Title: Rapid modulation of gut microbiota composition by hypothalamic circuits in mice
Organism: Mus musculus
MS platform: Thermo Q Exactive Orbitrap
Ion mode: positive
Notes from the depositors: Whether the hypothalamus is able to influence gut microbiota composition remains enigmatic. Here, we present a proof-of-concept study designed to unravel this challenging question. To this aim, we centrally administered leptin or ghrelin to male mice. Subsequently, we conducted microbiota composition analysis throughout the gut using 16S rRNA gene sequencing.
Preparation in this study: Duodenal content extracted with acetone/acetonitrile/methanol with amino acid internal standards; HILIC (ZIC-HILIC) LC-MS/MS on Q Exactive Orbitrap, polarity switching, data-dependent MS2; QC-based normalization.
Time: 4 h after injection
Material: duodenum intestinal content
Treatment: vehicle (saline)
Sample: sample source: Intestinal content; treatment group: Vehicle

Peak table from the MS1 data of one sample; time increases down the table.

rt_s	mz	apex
859	468.256	2.4e5
859	163.087	4.2e4
862	126.055	1.4e6
862	373.255	3.4e5
862	342.156	3.2e5
862	176.107	2.4e5
862	370.208	1.8e5
862	184.108	1.4e5
862	160.079	6.0e4
862	165.089	5.1e4
862	77.036	5.1e4
862	92.110	4.3e4
865	340.198	9.0e5
865	269.161	8.3e5
865	115.063	7.3e5
865	136.048	5.0e5
865	331.234	1.9e5
865	567.361	1.8e5
865	274.212	1.2e5
865	181.988	1.1e5
865	428.212	1.1e5
865	229.129	7.3e4
865	133.099	6.5e4
865	533.328	6.4e4
865	228.128	6.3e4
865	223.988	5.7e4
865	83.066	4.6e4
865	123.941	4.5e4
865	179.081	4.3e4
865	176.092	3.8e4
868	287.117	7.5e5
868	154.097	1.0e5
871	423.235	9.6e4
875	184.082	1.5e6
875	67.042	4.9e5
875	83.041	2.3e5
875	469.663	2.0e5
875	494.272	1.5e5
875	394.099	1.5e5
875	112.050	1.2e5
